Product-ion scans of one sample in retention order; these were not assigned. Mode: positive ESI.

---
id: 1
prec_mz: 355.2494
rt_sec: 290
mz: [353.2234, 353.1800, 353.1072, 353.0756, 332.0184, 317.2111, 247.0408, 222.0552, 186.1237, 170.1273]
intensity: [100.0, 58.9, 72.4, 42.3, 38.6, 36.2, 38.6, 35.6, 37.4, 46.0]

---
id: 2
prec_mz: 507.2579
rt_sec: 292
mz: [505.3531, 505.2752, 409.1869, 309.2183, 293.1766, 267.1509, 266.1668, 261.1109, 233.0806, 194.0996]
intensity: [12.7, 29.3, 11.8, 12.1, 11.8, 33.1, 12.8, 100.0, 13.9, 12.1]

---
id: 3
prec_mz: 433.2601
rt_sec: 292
mz: [431.1807, 397.2552, 255.1434, 233.0807, 189.1202, 187.1065, 141.0817, 137.0385, 97.1032, 93.0690]
intensity: [69.2, 65.9, 63.7, 100.0, 70.3, 73.6, 72.5, 94.5, 78.0, 86.8]

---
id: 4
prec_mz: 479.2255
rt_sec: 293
mz: [477.2823, 477.2538, 269.1367, 267.1595, 261.1077, 235.1037, 234.0869, 234.0693, 233.0763, 233.0294]
intensity: [38.9, 49.1, 39.7, 52.9, 30.6, 20.9, 32.0, 36.9, 100.0, 20.9]

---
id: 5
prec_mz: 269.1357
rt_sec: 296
mz: [269.1344, 267.1651, 252.1716, 217.0729, 211.0914, 205.0978, 171.1170, 155.1075, 149.0453, 113.0536]
intensity: [100.0, 11.8, 6.2, 4.5, 4.4, 4.5, 6.0, 4.7, 6.1, 5.4]

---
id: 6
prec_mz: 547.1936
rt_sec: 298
mz: [545.3570, 545.2906, 544.4186, 485.3588, 339.0843, 338.1072, 337.1008, 261.1072, 233.0781, 233.0661]
intensity: [5.0, 4.6, 4.7, 4.1, 4.6, 17.5, 100.0, 5.5, 12.6, 11.3]

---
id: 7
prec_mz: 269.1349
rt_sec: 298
mz: [269.1333, 267.1473, 249.1711, 225.1866, 209.1362, 155.1060, 141.0856, 130.0958, 105.0398, 85.0556]
intensity: [100.0, 16.8, 11.5, 12.1, 11.2, 14.0, 14.0, 12.9, 13.3, 12.1]

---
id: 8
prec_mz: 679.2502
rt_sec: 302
mz: [367.1432, 366.1379, 365.1360, 364.9932, 363.2099, 339.1467, 338.1083, 337.1024, 337.0565, 335.2172]
intensity: [10.4, 24.6, 100.0, 5.4, 10.8, 4.3, 10.4, 53.7, 15.5, 4.0]

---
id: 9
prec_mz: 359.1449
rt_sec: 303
mz: [359.1396, 357.1991, 341.1899, 323.2182, 321.2436, 307.2710, 243.2190, 211.0936, 163.0729, 149.0535]
intensity: [100.0, 37.3, 20.2, 18.0, 16.9, 16.9, 18.5, 18.0, 71.9, 38.4]

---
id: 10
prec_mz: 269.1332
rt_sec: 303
mz: [269.1347, 267.1583, 249.1441, 235.1679, 215.1280, 161.0991, 151.0761, 138.0731, 121.0982, 111.0602]
intensity: [100.0, 14.0, 9.5, 14.5, 9.0, 13.2, 8.7, 8.3, 11.6, 9.3]

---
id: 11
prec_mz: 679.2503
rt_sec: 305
mz: [370.0912, 369.0967, 366.1373, 365.1353, 338.1077, 337.2347, 337.1053, 336.2242, 335.2178, 333.1821]
intensity: [3.9, 7.3, 18.6, 100.0, 17.6, 4.2, 64.3, 6.7, 18.1, 5.1]

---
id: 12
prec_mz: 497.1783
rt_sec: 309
mz: [497.1715, 495.2928, 481.2368, 375.1419, 375.1135, 337.0850, 277.0714, 262.1181, 261.1097, 261.0756]
intensity: [100.0, 7.7, 6.2, 7.2, 5.5, 5.7, 18.1, 6.6, 10.3, 5.9]

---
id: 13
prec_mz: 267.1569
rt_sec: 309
mz: [267.1550, 251.1636, 249.1332, 245.0504, 239.0878, 207.1017, 153.0474, 139.1066, 101.0226, 96.0865]
intensity: [100.0, 9.3, 7.5, 8.5, 7.7, 8.2, 5.3, 6.9, 5.9, 7.5]

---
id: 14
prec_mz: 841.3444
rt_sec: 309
mz: [841.3490, 782.3567, 782.3051, 781.3239, 721.3051, 481.2144, 437.2283, 421.1915, 279.1662, 185.0899]
intensity: [100.0, 12.1, 12.5, 18.6, 8.6, 11.1, 7.5, 8.8, 13.4, 7.9]

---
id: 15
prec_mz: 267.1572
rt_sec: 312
mz: [267.1554, 251.1975, 242.8796, 209.1231, 207.0655, 169.1914, 167.0798, 161.8148, 126.8520, 125.1316]
intensity: [100.0, 8.4, 7.0, 8.0, 6.9, 8.6, 7.5, 7.0, 8.8, 7.0]

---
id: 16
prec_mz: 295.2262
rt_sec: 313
mz: [293.2026, 279.2295, 277.2126, 277.1620, 261.2221, 169.1209, 151.1113, 127.1138, 109.0968, 99.0780]
intensity: [20.2, 100.0, 33.7, 29.2, 26.3, 25.9, 18.2, 23.8, 16.4, 18.0]

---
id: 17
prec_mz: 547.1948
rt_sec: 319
mz: [545.3307, 447.2326, 339.1066, 338.1071, 337.1020, 336.2140, 335.2141, 295.2162, 234.0882, 233.0793]
intensity: [11.3, 6.5, 5.9, 28.5, 100.0, 10.7, 39.1, 6.1, 10.7, 45.4]

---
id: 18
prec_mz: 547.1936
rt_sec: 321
mz: [545.3413, 545.2137, 545.1790, 487.2953, 338.1076, 337.2360, 337.1056, 336.2191, 335.2171, 233.0774]
intensity: [12.7, 5.2, 6.3, 5.4, 18.8, 6.6, 100.0, 6.3, 21.6, 26.7]

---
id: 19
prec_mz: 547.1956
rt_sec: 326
mz: [529.2739, 338.1057, 337.1077, 334.1013, 319.1056, 264.9860, 233.0749, 179.0550, 177.1125, 171.1077]
intensity: [13.4, 31.5, 100.0, 12.8, 16.4, 13.2, 18.7, 13.5, 14.5, 13.5]

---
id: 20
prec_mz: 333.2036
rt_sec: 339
mz: [333.2002, 315.1173, 285.0592, 280.2176, 279.1913, 175.1003, 165.0510, 150.0397, 149.0586, 105.0298]
intensity: [66.8, 4.7, 3.3, 3.3, 3.2, 4.0, 3.0, 4.1, 100.0, 5.8]

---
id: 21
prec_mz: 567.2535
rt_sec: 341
mz: [565.3462, 565.2815, 564.3578, 338.1032, 338.0578, 337.1985, 337.1023, 337.0070, 223.1281, 184.0668]
intensity: [8.4, 11.6, 4.1, 27.7, 4.3, 5.7, 100.0, 7.2, 4.0, 7.8]

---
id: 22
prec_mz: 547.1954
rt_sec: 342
mz: [545.3576, 545.2904, 545.2506, 529.3370, 343.2563, 339.1180, 338.1043, 337.1022, 233.0755, 149.0603]
intensity: [16.3, 2.9, 2.7, 2.8, 2.9, 5.1, 21.6, 100.0, 12.9, 3.0]

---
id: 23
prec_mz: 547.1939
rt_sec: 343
mz: [545.3351, 545.2220, 387.2548, 339.1032, 338.1149, 338.0666, 337.1028, 257.0767, 234.0930, 233.0777]
intensity: [14.0, 3.7, 3.5, 3.8, 25.6, 5.8, 100.0, 3.6, 3.4, 22.9]

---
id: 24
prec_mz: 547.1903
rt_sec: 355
mz: [545.4568, 545.3522, 545.3129, 338.1064, 337.1022, 242.1794, 234.0747, 233.0753, 185.1331, 164.1143]
intensity: [5.9, 15.0, 10.0, 16.0, 100.0, 4.7, 5.6, 18.8, 4.9, 4.9]

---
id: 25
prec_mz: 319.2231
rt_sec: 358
mz: [319.2192, 317.1992, 311.0767, 305.1636, 301.2140, 270.1684, 226.0595, 187.1434, 163.0689, 115.0810]
intensity: [100.0, 23.9, 33.5, 20.2, 39.9, 24.3, 17.9, 18.3, 17.0, 31.2]

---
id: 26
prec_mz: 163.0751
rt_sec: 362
mz: [163.0741, 105.0297]
intensity: [100.0, 64.7]

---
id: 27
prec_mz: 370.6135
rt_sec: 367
mz: [368.1377, 357.0358, 311.0585, 253.0191, 209.0237, 164.0797, 163.0746, 106.0380, 105.0336, 104.9970]
intensity: [5.2, 5.1, 7.4, 6.6, 5.3, 15.4, 100.0, 8.6, 80.8, 3.8]

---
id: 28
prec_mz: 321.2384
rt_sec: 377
mz: [321.2350, 319.2247, 318.2099, 303.2192, 297.1184, 282.2462, 263.2262, 201.1647, 152.1148, 99.0896]
intensity: [100.0, 55.8, 6.8, 5.3, 5.6, 6.9, 7.4, 5.9, 6.1, 6.8]

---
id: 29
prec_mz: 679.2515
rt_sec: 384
mz: [677.4390, 381.1525, 380.1541, 379.1525, 366.1362, 365.1327, 338.1086, 338.0625, 337.1046, 247.2110]
intensity: [7.2, 7.8, 29.9, 29.0, 19.9, 100.0, 13.3, 5.3, 52.2, 4.9]

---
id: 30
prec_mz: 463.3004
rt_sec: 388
mz: [463.2999, 461.2479, 443.3539, 331.0758, 319.1775, 233.2301, 208.0956, 204.1454, 161.1129, 89.0593]
intensity: [100.0, 4.0, 2.5, 2.8, 2.6, 3.6, 2.5, 3.0, 3.0, 3.5]

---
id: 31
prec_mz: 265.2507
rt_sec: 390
mz: [265.2487, 247.2218, 244.0764, 231.2142, 149.1381, 133.1012, 113.9489, 109.1032, 95.0855, 77.0341]
intensity: [100.0, 23.3, 21.7, 25.4, 23.3, 30.8, 33.7, 29.2, 48.3, 23.3]

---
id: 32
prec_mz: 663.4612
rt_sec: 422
mz: [663.4683, 661.4838, 661.4147, 366.1400, 365.1188, 337.1226, 337.0937, 325.1944, 251.1376, 247.1287]
intensity: [100.0, 29.4, 52.9, 63.7, 97.7, 37.9, 33.3, 81.1, 29.4, 60.1]

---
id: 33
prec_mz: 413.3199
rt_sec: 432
mz: [413.3192, 411.3870, 411.3558, 379.3167, 281.2421, 235.2380, 211.0577, 173.1007, 112.0811, 95.0930]
intensity: [100.0, 11.1, 19.8, 13.9, 12.8, 9.6, 9.6, 10.5, 10.1, 11.0]

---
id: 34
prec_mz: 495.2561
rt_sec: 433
mz: [495.2574, 493.3259, 493.2592, 492.3653, 439.1956, 439.1776, 383.1382, 320.2572, 195.1028, 165.1269]
intensity: [100.0, 50.5, 9.7, 30.2, 17.7, 15.8, 12.3, 14.6, 17.7, 7.8]

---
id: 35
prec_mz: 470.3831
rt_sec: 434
mz: [341.2728, 299.2758, 299.2078, 298.2706, 296.7984, 280.2555, 261.1133, 261.0951, 182.1504, 173.1033]
intensity: [3.1, 30.2, 3.1, 100.0, 3.1, 8.9, 3.0, 4.0, 2.9, 3.2]

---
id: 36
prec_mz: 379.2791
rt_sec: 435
mz: [377.2881, 361.2424, 294.2596, 291.1111, 261.1804, 259.0887, 184.0764, 182.1296, 176.0822, 89.0629]
intensity: [84.0, 69.6, 79.7, 86.9, 71.0, 100.0, 75.3, 79.7, 73.9, 78.3]

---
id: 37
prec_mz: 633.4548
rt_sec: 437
mz: [633.4596, 631.4453, 631.3980, 630.4261, 462.2632, 338.1152, 337.1083, 335.2228, 335.1912, 321.2467]
intensity: [100.0, 23.8, 36.2, 18.0, 10.4, 11.5, 44.4, 18.0, 16.0, 11.5]

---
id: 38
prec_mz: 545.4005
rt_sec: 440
mz: [545.4008, 543.4816, 543.2991, 527.4302, 427.2649, 337.0994, 337.0638, 293.1046, 277.2160, 107.0890]
intensity: [100.0, 10.3, 8.5, 9.9, 8.8, 17.6, 10.3, 8.0, 8.1, 8.0]

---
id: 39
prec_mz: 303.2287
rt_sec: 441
mz: [303.2255, 269.2338, 267.1384, 201.1524, 189.1382, 145.0842, 89.0232]
intensity: [100.0, 12.8, 5.6, 12.1, 8.5, 32.1, 11.9]

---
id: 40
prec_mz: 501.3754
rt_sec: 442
mz: [499.3560, 499.2863, 498.3974, 498.3408, 458.2651, 313.2929, 293.2884, 261.1116, 245.1349, 217.1402]
intensity: [35.8, 37.0, 38.7, 38.1, 42.8, 39.9, 39.9, 86.7, 100.0, 44.5]

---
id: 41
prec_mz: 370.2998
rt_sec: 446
mz: [370.2982, 368.3528, 351.3429, 345.1374, 325.2356, 324.3182, 309.2805, 270.2341, 222.9820, 95.0466]
intensity: [100.0, 83.9, 71.0, 65.6, 68.9, 61.3, 63.5, 78.5, 54.8, 68.9]

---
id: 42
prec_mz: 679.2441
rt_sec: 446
mz: [662.4833, 366.1444, 365.1334, 365.0675, 363.2031, 338.0956, 337.1016, 268.1133, 180.9850, 101.0663]
intensity: [6.4, 26.1, 100.0, 8.2, 5.6, 14.8, 47.4, 5.8, 7.1, 10.9]

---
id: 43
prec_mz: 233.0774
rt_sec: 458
mz: [233.0774, 216.0947]
intensity: [100.0, 2.7]

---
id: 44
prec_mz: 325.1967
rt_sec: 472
mz: [325.1968, 284.2662, 283.2681, 265.2446, 247.2424, 194.1999, 129.0943, 126.1035, 97.1010, 93.0659]
intensity: [100.0, 12.1, 10.3, 5.6, 9.3, 5.9, 5.7, 5.0, 5.8, 5.2]

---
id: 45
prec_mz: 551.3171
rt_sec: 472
mz: [551.3240, 549.3735, 549.3010, 536.4277, 311.2393, 277.1616, 262.1286, 147.1169, 108.0918, 83.0510]
intensity: [100.0, 99.8, 54.4, 23.5, 16.0, 15.0, 16.7, 16.4, 14.6, 15.7]

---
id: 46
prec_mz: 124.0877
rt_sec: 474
mz: [124.0855, 115.0222]
intensity: [100.0, 12.5]

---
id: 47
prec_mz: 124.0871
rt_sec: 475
mz: [124.0850, 115.9694]
intensity: [100.0, 11.8]

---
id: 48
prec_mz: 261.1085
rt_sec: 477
mz: [261.1113, 256.9481, 175.1440, 172.9940, 129.0945]
intensity: [100.0, 3.9, 4.7, 1.8, 2.2]

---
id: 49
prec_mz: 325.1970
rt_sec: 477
mz: [325.1971, 323.1898, 308.3062, 295.2839, 284.2567, 265.2324, 191.1741, 177.1680, 156.1390, 139.1112]
intensity: [100.0, 10.6, 8.3, 8.9, 6.3, 6.8, 10.7, 6.9, 6.7, 9.1]

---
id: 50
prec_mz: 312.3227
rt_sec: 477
mz: [312.3213, 310.3084, 295.2233, 271.2716, 271.2256, 253.2548, 227.1835, 170.2005, 149.0630, 93.0719]
intensity: [100.0, 21.0, 9.6, 9.4, 11.8, 11.2, 8.1, 16.2, 14.9, 12.7]

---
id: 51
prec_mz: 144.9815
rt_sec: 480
mz: [131.9290, 122.8616, 121.9650, 121.9301, 105.9373]
intensity: [6.5, 3.2, 100.0, 7.9, 8.3]

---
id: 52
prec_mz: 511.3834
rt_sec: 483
mz: [511.3828, 509.3731, 451.3593, 215.1492, 203.1816, 191.1815, 189.1628, 177.1621, 175.1485, 121.1047]
intensity: [30.5, 25.4, 79.2, 21.1, 100.0, 42.5, 25.6, 24.3, 36.8, 22.5]

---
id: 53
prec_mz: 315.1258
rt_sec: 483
mz: [313.2262, 279.2382, 279.1471, 257.2300, 229.1958, 150.0656, 149.0586, 123.0980, 121.0676, 108.0879]
intensity: [8.9, 6.9, 11.1, 6.2, 9.2, 13.5, 100.0, 8.7, 8.2, 8.9]

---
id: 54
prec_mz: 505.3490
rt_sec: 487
mz: [505.3513, 503.3409, 503.3130, 481.3662, 464.3637, 463.3639, 463.3349, 250.1008, 110.1011, 107.0759]
intensity: [100.0, 6.0, 6.1, 6.8, 8.3, 14.3, 6.2, 4.4, 4.0, 4.7]

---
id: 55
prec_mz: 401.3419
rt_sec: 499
mz: [399.3060, 384.3341, 365.3151, 357.3579, 281.2260, 229.1859, 218.1699, 175.1334, 165.1000, 157.0981]
intensity: [100.0, 30.1, 23.3, 28.4, 29.2, 22.0, 23.7, 22.9, 36.0, 31.8]

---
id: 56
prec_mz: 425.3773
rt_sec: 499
mz: [423.3550, 407.3551, 259.2382, 233.1911, 191.1782, 189.1394, 187.1395, 161.1297, 145.1009, 109.1006]
intensity: [100.0, 58.5, 60.5, 53.7, 72.7, 62.9, 60.0, 62.5, 57.6, 69.3]

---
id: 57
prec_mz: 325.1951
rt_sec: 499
mz: [325.1991, 322.9015, 269.1069, 267.2461, 239.1836, 227.1436, 207.1723, 185.0385, 181.0918, 167.1091]
intensity: [100.0, 5.3, 11.6, 12.1, 9.0, 7.0, 6.4, 8.1, 15.8, 13.0]

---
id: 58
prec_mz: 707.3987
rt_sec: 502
mz: [707.4004, 651.3304, 577.2675, 505.2502, 365.1236, 338.1135, 337.1038, 233.1707, 175.1218, 115.0622]
intensity: [100.0, 9.5, 9.6, 5.9, 13.4, 9.2, 36.1, 16.8, 7.7, 5.3]

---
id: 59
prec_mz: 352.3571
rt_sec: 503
mz: [352.3518, 312.3090, 268.2990, 245.1787, 198.1937, 183.2247, 170.1533, 142.1271, 111.1244, 89.1137]
intensity: [100.0, 7.7, 8.3, 9.2, 13.0, 13.7, 8.5, 17.5, 7.9, 10.2]

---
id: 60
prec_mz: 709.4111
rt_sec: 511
mz: [709.4039, 707.4948, 707.3954, 652.3461, 606.3019, 414.2896, 365.1376, 229.1405, 171.1166, 102.0558]
intensity: [100.0, 26.0, 42.4, 16.1, 17.2, 13.8, 41.3, 17.8, 21.6, 13.8]

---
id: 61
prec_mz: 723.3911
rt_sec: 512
mz: [723.3935, 721.5235, 720.4714, 668.3599, 611.2983, 337.1066, 267.1953, 261.1125, 255.1597, 95.0890]
intensity: [100.0, 37.4, 26.8, 23.5, 27.1, 23.2, 25.2, 21.9, 26.5, 26.1]

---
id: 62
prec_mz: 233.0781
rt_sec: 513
mz: [233.0812, 233.0417, 232.4614]
intensity: [100.0, 10.9, 2.4]

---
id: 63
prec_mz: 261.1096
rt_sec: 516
mz: [261.1081, 215.2823]
intensity: [100.0, 2.4]

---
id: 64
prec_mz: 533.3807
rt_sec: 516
mz: [533.3805, 531.4224, 531.3813, 518.4268, 329.2889, 277.2043, 251.1291, 222.2306, 201.1588, 137.0988]
intensity: [100.0, 17.2, 50.5, 13.5, 20.8, 19.3, 19.1, 16.7, 17.4, 17.6]

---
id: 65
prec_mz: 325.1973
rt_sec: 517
mz: [325.1952, 323.3149, 286.0739, 283.2837, 269.1142, 259.1289, 256.2194, 219.1241, 205.1033, 109.0839]
intensity: [100.0, 5.9, 7.2, 7.2, 9.3, 3.9, 6.1, 8.2, 8.6, 5.9]

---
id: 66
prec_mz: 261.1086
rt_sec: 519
mz: [261.1083, 123.0617]
intensity: [100.0, 8.1]

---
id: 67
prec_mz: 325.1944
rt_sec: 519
mz: [323.3182, 287.2386, 284.0553, 256.0023, 227.1997, 214.2148]
intensity: [64.9, 49.1, 61.4, 100.0, 87.7, 68.4]

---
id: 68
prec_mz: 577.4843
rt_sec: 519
mz: [577.4904, 575.4258, 560.4838, 296.2299, 295.2238, 277.2142, 277.1744, 195.1437, 173.1256, 165.1301]
intensity: [21.6, 32.5, 27.1, 20.1, 100.0, 93.4, 24.9, 21.3, 26.1, 19.9]

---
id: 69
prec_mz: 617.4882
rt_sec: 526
mz: [615.4619, 614.4691, 598.4670, 359.3589, 335.2247, 335.1893, 195.1674, 195.0960, 171.1325, 127.0951]
intensity: [100.0, 47.6, 41.5, 41.5, 93.9, 48.2, 51.2, 56.1, 43.9, 42.7]

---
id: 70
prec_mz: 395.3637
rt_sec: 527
mz: [393.3403, 187.1344, 171.1237, 159.1255, 157.1172, 145.0969, 133.0992, 127.0340, 121.1002, 95.0728]
intensity: [86.3, 55.6, 61.5, 61.5, 52.1, 53.8, 76.9, 100.0, 54.7, 53.8]

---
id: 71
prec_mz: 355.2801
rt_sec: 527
mz: [355.2764, 353.3285, 353.2768, 325.0428, 284.2905, 271.2505, 215.1952, 212.1519, 167.1269, 143.0859]
intensity: [100.0, 17.9, 17.6, 9.4, 21.3, 19.8, 20.4, 10.7, 16.3, 12.9]

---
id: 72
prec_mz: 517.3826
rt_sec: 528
mz: [517.3749, 515.3951, 515.3654, 501.3846, 410.3513, 261.1484, 235.1342, 235.1028, 233.1118, 195.1405]
intensity: [100.0, 15.1, 21.9, 11.2, 11.6, 12.0, 17.4, 13.8, 98.7, 14.8]

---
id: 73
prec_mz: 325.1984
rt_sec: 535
mz: [325.2014, 323.2857, 323.2337, 323.1900, 307.3107, 183.1799, 109.0991, 95.0901]
intensity: [100.0, 20.4, 14.7, 13.5, 11.8, 22.5, 16.3, 26.1]

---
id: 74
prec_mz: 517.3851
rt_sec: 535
mz: [515.3776, 514.4430, 514.4057, 339.1059, 281.2721, 238.1720, 237.1635, 235.1232, 221.0637, 124.0889]
intensity: [43.9, 43.9, 32.4, 34.5, 27.0, 48.6, 27.7, 100.0, 39.9, 51.3]

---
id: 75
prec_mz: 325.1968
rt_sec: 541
mz: [325.1964, 306.3105, 306.1519, 269.1274, 229.1239, 218.0984, 167.1438, 161.0927]
intensity: [100.0, 5.9, 7.8, 8.1, 9.2, 7.6, 5.0, 9.5]

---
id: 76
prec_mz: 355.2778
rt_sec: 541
mz: [355.2772, 353.3432, 284.2693, 235.0760, 222.0569, 185.1419, 181.1652, 171.1246, 164.9944, 93.0666]
intensity: [100.0, 6.5, 11.2, 6.9, 7.7, 9.0, 12.2, 15.9, 12.7, 10.7]

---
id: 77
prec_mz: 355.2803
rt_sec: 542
mz: [355.2782, 295.2583, 247.2408, 240.0688, 229.1426, 222.0503, 159.1168, 157.1080]
intensity: [100.0, 12.4, 14.3, 13.5, 5.4, 14.0, 19.7, 14.8]

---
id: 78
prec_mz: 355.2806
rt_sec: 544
mz: [355.2797, 353.2558, 279.2361, 261.2483, 241.1929, 239.1311, 224.0550, 102.0584, 86.9716]
intensity: [100.0, 6.0, 3.7, 7.8, 8.9, 14.2, 6.2, 8.9, 4.3]

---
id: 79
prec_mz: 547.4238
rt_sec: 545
mz: [545.4480, 545.3942, 462.3709, 338.1041, 337.0918, 322.1691, 291.2080, 291.1907, 274.2632, 211.1317]
intensity: [61.1, 100.0, 63.6, 84.3, 57.8, 52.9, 57.0, 54.5, 55.4, 55.4]

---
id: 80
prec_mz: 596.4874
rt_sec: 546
mz: [596.4893, 423.3670, 319.2266, 317.2088, 316.2476, 295.1893, 279.2399, 277.1828, 224.2077, 131.0759]
intensity: [100.0, 28.8, 21.8, 19.1, 19.1, 79.3, 25.4, 22.5, 27.0, 18.9]

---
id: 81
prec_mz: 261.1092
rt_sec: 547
mz: [261.1097, 201.8985]
intensity: [100.0, 3.1]

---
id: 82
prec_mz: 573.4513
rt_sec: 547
mz: [571.4082, 553.4399, 319.2195, 308.2319, 295.2090, 291.1890, 189.1118, 149.1341, 109.1049, 95.0795]
intensity: [48.1, 42.5, 100.0, 49.7, 69.3, 74.9, 36.9, 36.9, 37.4, 39.7]

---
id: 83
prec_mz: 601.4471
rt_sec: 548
mz: [601.4496, 599.4581, 599.4037, 412.3630, 411.3607, 397.3444, 321.2440, 319.2208, 318.1671, 317.1742]
intensity: [49.1, 24.4, 10.9, 27.0, 100.0, 10.1, 11.6, 13.4, 15.2, 73.6]

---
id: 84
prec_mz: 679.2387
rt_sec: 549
mz: [677.5316, 677.5036, 677.4613, 676.5070, 366.1452, 366.1228, 365.1345, 338.1102, 337.1068, 337.0662]
intensity: [29.3, 22.4, 24.0, 27.9, 29.6, 20.9, 99.0, 40.9, 100.0, 35.3]

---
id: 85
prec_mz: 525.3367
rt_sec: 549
mz: [395.2330, 271.1688, 259.2154, 243.2190, 241.1698, 225.1767, 211.0745, 177.0831, 168.1344, 155.0982]
intensity: [74.7, 68.7, 61.5, 61.5, 98.8, 72.3, 62.6, 69.9, 68.7, 100.0]

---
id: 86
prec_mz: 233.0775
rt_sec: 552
mz: [233.0762, 233.0081, 232.9791]
intensity: [100.0, 16.1, 17.2]

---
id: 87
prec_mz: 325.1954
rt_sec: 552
mz: [325.1957, 322.6891, 321.9236, 282.0139, 256.1514, 156.9865, 137.0027]
intensity: [100.0, 4.5, 5.1, 14.3, 18.2, 22.3, 12.2]

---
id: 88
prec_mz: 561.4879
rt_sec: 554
mz: [559.3738, 418.3158, 279.2294, 279.2025, 277.2867, 243.2053, 165.0804, 153.1356, 97.0646, 95.0517]
intensity: [31.5, 23.4, 100.0, 50.7, 26.2, 24.1, 22.7, 23.1, 25.9, 29.4]

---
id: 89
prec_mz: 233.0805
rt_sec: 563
mz: [233.0811, 217.1407]
intensity: [100.0, 3.7]

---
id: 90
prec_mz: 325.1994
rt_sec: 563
mz: [325.1990, 323.1682, 277.2220, 269.1243, 237.0745, 209.1565]
intensity: [100.0, 5.6, 9.7, 7.0, 6.6, 9.2]

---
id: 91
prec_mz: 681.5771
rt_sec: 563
mz: [679.5559, 678.5764, 678.5269, 421.3496, 399.2180, 366.1326, 365.1376, 361.2205, 338.1112, 337.1003]
intensity: [41.8, 8.9, 9.6, 7.3, 7.4, 32.2, 100.0, 7.6, 23.9, 62.1]

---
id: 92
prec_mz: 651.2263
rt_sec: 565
mz: [649.4980, 634.5677, 616.4788, 519.3638, 502.5074, 338.1032, 337.1074, 278.2263, 260.2306, 232.0592]
intensity: [13.4, 4.6, 4.4, 5.4, 4.7, 26.8, 100.0, 6.3, 5.4, 5.3]

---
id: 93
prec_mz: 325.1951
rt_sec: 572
mz: [325.1918, 323.1834, 323.1400, 291.1992, 269.1973, 261.8837]
intensity: [100.0, 34.2, 14.9, 22.1, 23.9, 17.1]

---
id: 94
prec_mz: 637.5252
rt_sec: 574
mz: [637.5284, 635.5214, 634.5234, 618.5224, 617.5202, 353.2653, 325.1959, 325.1364, 279.2295, 269.2014]
intensity: [100.0, 18.1, 11.1, 5.1, 7.7, 5.2, 4.8, 6.8, 6.5, 4.5]

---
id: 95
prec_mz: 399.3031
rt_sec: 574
mz: [399.3027, 397.3524, 397.3091, 351.2239, 341.2627, 233.2178, 163.1461, 159.1040, 107.9691, 95.0797]
intensity: [100.0, 16.4, 19.4, 12.0, 13.4, 20.4, 14.1, 20.1, 19.4, 16.1]

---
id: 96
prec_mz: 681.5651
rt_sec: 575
mz: [681.5609, 679.5448, 367.1409, 366.1523, 366.1122, 365.1349, 365.0728, 338.1132, 337.1007, 121.0939]
intensity: [100.0, 10.9, 5.2, 7.3, 6.6, 39.2, 10.4, 8.7, 28.1, 4.8]

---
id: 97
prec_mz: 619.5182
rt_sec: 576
mz: [619.5268, 617.5008, 603.5187, 602.5267, 601.5188, 601.3986, 379.3160, 351.2886, 284.2497, 227.2096]
intensity: [100.0, 49.6, 25.4, 57.3, 92.5, 25.2, 21.8, 21.6, 24.1, 23.3]

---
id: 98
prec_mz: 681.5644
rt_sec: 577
mz: [681.5685, 679.5386, 679.4485, 367.0649, 366.1481, 365.1331, 338.1088, 337.1093, 254.2147, 120.0636]
intensity: [100.0, 7.8, 3.6, 3.9, 12.4, 51.1, 7.7, 15.6, 4.0, 3.6]

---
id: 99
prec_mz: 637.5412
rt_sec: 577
mz: [637.5342, 635.5280, 635.4911, 619.5221, 618.5300, 617.5188, 353.2709, 339.2847, 337.0974, 183.1326]
intensity: [100.0, 15.1, 8.5, 12.4, 15.4, 29.0, 9.5, 10.6, 9.1, 8.3]

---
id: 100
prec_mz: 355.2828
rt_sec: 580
mz: [355.2848, 353.3338, 222.0430, 205.1809, 181.1315]
intensity: [100.0, 7.7, 8.7, 7.4, 5.8]

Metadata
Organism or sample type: Homo sapiens
Instrument: maXis
This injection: method: reverse phase C18, positive ESI, maXis II; clinical group: deceased; material: skin swab; extract: 80% methanol; treatment: decomposition of donor body outdoors
Study: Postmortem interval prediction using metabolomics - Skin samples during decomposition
